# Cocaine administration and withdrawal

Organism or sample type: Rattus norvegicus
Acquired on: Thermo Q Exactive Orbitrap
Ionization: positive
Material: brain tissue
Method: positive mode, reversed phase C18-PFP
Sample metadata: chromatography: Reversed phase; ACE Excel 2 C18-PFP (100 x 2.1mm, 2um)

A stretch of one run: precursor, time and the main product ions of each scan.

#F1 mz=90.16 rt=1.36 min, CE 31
| m/z | rel. int. |
|---|---|
| 58.46 | 4 |
| 60.87 | 11 |
| 61.83 | 89 |
| 72.16 | 100 |
| 73.13 | 10 |

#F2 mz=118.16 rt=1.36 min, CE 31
| m/z | rel. int. |
|---|---|
| 72.12 | 100 |
| 100.08 | 21 |

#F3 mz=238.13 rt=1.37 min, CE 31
| m/z | rel. int. |
|---|---|
| 178.10 | 5 |
| 192.09 | 9 |
| 194.12 | 26 |
| 220.09 | 100 |
| 221.13 | 10 |

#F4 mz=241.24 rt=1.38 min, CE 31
| m/z | rel. int. |
|---|---|
| 84.12 | 20 |
| 128.11 | 27 |
| 144.16 | 15 |
| 168.18 | 4 |
| 196.05 | 100 |
| 197.17 | 11 |
| 213.11 | 6 |
| 222.09 | 19 |
| 223.14 | 5 |
| 241.25 | 7 |

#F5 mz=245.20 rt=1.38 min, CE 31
| m/z | rel. int. |
|---|---|
| 113.15 | 8 |
| 115.09 | 34 |
| 139.09 | 7 |
| 157.13 | 98 |
| 158.18 | 24 |
| 172.15 | 8 |
| 175.13 | 100 |
| 203.23 | 9 |
| 214.09 | 86 |
| 227.11 | 8 |

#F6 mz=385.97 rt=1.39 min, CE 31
| m/z | rel. int. |
|---|---|
| 134.14 | 6 |
| 250.05 | 100 |

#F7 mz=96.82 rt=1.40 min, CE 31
| m/z | rel. int. |
|---|---|
| 55.28 | 4 |
| 67.93 | 9 |
| 69.16 | 100 |
| 79.30 | 97 |
| 97.06 | 18 |

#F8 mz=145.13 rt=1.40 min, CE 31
| m/z | rel. int. |
|---|---|
| 85.12 | 100 |
| 86.11 | 6 |
| 103.09 | 4 |
| 127.05 | 43 |

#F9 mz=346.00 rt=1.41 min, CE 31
| m/z | rel. int. |
|---|---|
| 152.10 | 100 |

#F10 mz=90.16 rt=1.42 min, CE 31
| m/z | rel. int. |
|---|---|
| 61.47 | 39 |
| 62.20 | 36 |
| 72.12 | 100 |
| 73.02 | 12 |
| 90.14 | 4 |

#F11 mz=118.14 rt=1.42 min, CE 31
| m/z | rel. int. |
|---|---|
| 72.10 | 100 |

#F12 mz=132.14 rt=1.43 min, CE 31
| m/z | rel. int. |
|---|---|
| 86.27 | 100 |

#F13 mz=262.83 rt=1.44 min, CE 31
| m/z | rel. int. |
|---|---|
| 86.23 | 5 |
| 131.16 | 3 |
| 132.12 | 100 |
| 173.03 | 7 |
| 187.06 | 6 |
| 230.91 | 17 |
| 245.18 | 5 |

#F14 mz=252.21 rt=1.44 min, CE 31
| m/z | rel. int. |
|---|---|
| 136.07 | 34 |
| 137.13 | 3 |
| 162.12 | 34 |
| 188.10 | 7 |
| 192.08 | 12 |
| 206.08 | 57 |
| 207.05 | 6 |
| 229.18 | 7 |
| 234.07 | 100 |
| 235.14 | 11 |

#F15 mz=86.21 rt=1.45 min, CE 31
| m/z | rel. int. |
|---|---|
| 69.15 | 100 |
| 70.32 | 4 |

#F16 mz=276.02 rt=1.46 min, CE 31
| m/z | rel. int. |
|---|---|
| 145.16 | 39 |
| 258.13 | 100 |

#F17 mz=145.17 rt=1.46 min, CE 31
| m/z | rel. int. |
|---|---|
| 85.13 | 100 |
| 86.11 | 6 |
| 99.08 | 4 |
| 103.14 | 5 |
| 127.04 | 52 |

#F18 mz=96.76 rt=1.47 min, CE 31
| m/z | rel. int. |
|---|---|
| 55.04 | 16 |
| 67.22 | 7 |
| 68.16 | 3 |
| 69.14 | 100 |
| 79.04 | 18 |

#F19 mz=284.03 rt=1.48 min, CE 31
| m/z | rel. int. |
|---|---|
| 152.20 | 100 |

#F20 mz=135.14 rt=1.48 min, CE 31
| m/z | rel. int. |
|---|---|
| 89.15 | 100 |

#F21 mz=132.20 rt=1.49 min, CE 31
| m/z | rel. int. |
|---|---|
| 86.21 | 100 |

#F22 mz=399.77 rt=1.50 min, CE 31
| m/z | rel. int. |
|---|---|
| 313.13 | 26 |
| 316.37 | 29 |
| 342.93 | 33 |
| 354.38 | 25 |
| 355.44 | 28 |
| 356.45 | 26 |
| 367.75 | 79 |
| 370.44 | 40 |
| 381.09 | 100 |
| 382.25 | 47 |

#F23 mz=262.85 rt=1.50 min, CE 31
| m/z | rel. int. |
|---|---|
| 152.14 | 12 |
| 187.01 | 14 |
| 204.07 | 100 |
| 205.05 | 14 |
| 216.00 | 40 |
| 217.11 | 11 |
| 221.18 | 13 |
| 231.03 | 26 |
| 243.94 | 33 |
| 245.11 | 18 |

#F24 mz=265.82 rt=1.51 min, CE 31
| m/z | rel. int. |
|---|---|
| 131.04 | 11 |
| 132.07 | 33 |
| 135.21 | 20 |
| 180.16 | 19 |
| 191.06 | 100 |
| 192.02 | 13 |
| 219.04 | 25 |
| 247.03 | 36 |
| 248.08 | 12 |
| 250.96 | 48 |

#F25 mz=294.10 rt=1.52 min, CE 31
| m/z | rel. int. |
|---|---|
| 276.16 | 100 |

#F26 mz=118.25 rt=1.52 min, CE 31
| m/z | rel. int. |
|---|---|
| 72.11 | 100 |

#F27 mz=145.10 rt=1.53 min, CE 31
| m/z | rel. int. |
|---|---|
| 85.11 | 100 |
| 86.20 | 7 |
| 99.13 | 5 |
| 103.04 | 5 |
| 127.06 | 55 |

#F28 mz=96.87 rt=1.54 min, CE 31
| m/z | rel. int. |
|---|---|
| 55.30 | 19 |
| 69.12 | 100 |
| 79.22 | 41 |

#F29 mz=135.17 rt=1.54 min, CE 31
| m/z | rel. int. |
|---|---|
| 89.14 | 100 |

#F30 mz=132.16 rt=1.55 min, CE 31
| m/z | rel. int. |
|---|---|
| 86.13 | 100 |

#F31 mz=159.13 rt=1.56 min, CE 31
| m/z | rel. int. |
|---|---|
| 99.18 | 100 |
| 100.10 | 61 |
| 117.16 | 10 |
| 141.03 | 21 |

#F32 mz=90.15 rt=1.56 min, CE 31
| m/z | rel. int. |
|---|---|
| 57.04 | 3 |
| 60.43 | 5 |
| 61.79 | 62 |
| 72.11 | 100 |
| 73.14 | 8 |

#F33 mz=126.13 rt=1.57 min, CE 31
| m/z | rel. int. |
|---|---|
| 109.10 | 100 |

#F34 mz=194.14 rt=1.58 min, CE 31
| m/z | rel. int. |
|---|---|
| 152.10 | 100 |

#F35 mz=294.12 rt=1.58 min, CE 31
| m/z | rel. int. |
|---|---|
| 276.15 | 100 |

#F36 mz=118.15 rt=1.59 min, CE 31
| m/z | rel. int. |
|---|---|
| 72.24 | 100 |

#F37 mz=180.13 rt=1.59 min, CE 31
| m/z | rel. int. |
|---|---|
| 110.13 | 26 |
| 133.25 | 35 |
| 134.12 | 38 |
| 135.10 | 44 |
| 137.09 | 100 |
| 138.09 | 27 |
| 152.16 | 15 |
| 162.13 | 65 |
| 163.16 | 63 |
| 180.10 | 74 |

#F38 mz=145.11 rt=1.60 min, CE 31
| m/z | rel. int. |
|---|---|
| 85.12 | 100 |
| 86.18 | 7 |
| 99.09 | 3 |
| 103.04 | 5 |
| 127.09 | 48 |

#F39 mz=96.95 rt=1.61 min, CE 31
| m/z | rel. int. |
|---|---|
| 53.39 | 6 |
| 55.16 | 28 |
| 67.63 | 18 |
| 68.55 | 5 |
| 69.16 | 100 |
| 79.09 | 41 |
| 81.27 | 4 |
| 84.14 | 4 |

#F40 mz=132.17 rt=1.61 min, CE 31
| m/z | rel. int. |
|---|---|
| 86.14 | 100 |

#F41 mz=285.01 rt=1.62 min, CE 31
| m/z | rel. int. |
|---|---|
| 153.07 | 100 |

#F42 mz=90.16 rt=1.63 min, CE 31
| m/z | rel. int. |
|---|---|
| 60.84 | 17 |
| 61.95 | 62 |
| 72.14 | 100 |
| 73.26 | 5 |

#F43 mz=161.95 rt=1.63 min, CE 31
| m/z | rel. int. |
|---|---|
| 90.13 | 13 |
| 116.07 | 37 |
| 144.00 | 100 |

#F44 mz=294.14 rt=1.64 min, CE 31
| m/z | rel. int. |
|---|---|
| 210.17 | 6 |
| 276.13 | 100 |

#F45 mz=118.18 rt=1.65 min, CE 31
| m/z | rel. int. |
|---|---|
| 72.16 | 100 |

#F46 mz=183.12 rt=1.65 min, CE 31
| m/z | rel. int. |
|---|---|
| 126.16 | 6 |
| 134.17 | 7 |
| 135.17 | 12 |
| 136.15 | 9 |
| 154.11 | 5 |
| 155.06 | 100 |
| 156.08 | 6 |
| 163.99 | 8 |
| 165.07 | 10 |
| 166.13 | 5 |

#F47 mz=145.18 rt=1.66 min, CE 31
| m/z | rel. int. |
|---|---|
| 85.09 | 100 |
| 86.10 | 6 |
| 98.07 | 3 |
| 99.18 | 4 |
| 103.13 | 5 |
| 127.07 | 51 |

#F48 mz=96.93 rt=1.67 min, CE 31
| m/z | rel. int. |
|---|---|
| 55.20 | 17 |
| 67.11 | 11 |
| 69.21 | 100 |
| 69.93 | 10 |
| 78.51 | 5 |
| 79.20 | 27 |

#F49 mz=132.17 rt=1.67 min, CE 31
| m/z | rel. int. |
|---|---|
| 86.26 | 100 |

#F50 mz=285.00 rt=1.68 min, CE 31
| m/z | rel. int. |
|---|---|
| 153.01 | 100 |

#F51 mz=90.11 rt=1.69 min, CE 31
| m/z | rel. int. |
|---|---|
| 60.87 | 7 |
| 61.98 | 74 |
| 72.09 | 100 |
| 73.11 | 10 |
| 90.11 | 4 |

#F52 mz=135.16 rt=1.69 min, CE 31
| m/z | rel. int. |
|---|---|
| 89.14 | 100 |

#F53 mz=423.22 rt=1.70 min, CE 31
| m/z | rel. int. |
|---|---|
| 136.13 | 46 |
| 207.12 | 100 |
| 208.16 | 15 |
| 235.03 | 83 |
| 238.25 | 24 |
| 280.38 | 9 |
| 364.83 | 10 |
| 404.12 | 10 |
| 405.32 | 45 |
| 406.04 | 37 |

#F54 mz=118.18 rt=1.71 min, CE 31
| m/z | rel. int. |
|---|---|
| 72.11 | 100 |

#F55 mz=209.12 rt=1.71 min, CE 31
| m/z | rel. int. |
|---|---|
| 192.09 | 100 |

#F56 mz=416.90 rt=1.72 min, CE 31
| m/z | rel. int. |
|---|---|
| 192.16 | 19 |
| 209.06 | 100 |

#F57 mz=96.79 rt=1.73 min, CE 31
| m/z | rel. int. |
|---|---|
| 55.17 | 33 |
| 67.22 | 42 |
| 69.24 | 100 |
| 79.26 | 75 |

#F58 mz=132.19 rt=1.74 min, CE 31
| m/z | rel. int. |
|---|---|
| 86.17 | 100 |

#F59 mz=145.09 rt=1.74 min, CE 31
| m/z | rel. int. |
|---|---|
| 85.11 | 100 |
| 86.11 | 5 |
| 103.16 | 4 |
| 127.06 | 39 |

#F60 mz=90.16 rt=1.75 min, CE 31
| m/z | rel. int. |
|---|---|
| 60.99 | 12 |
| 61.96 | 75 |
| 72.12 | 100 |
| 73.08 | 7 |
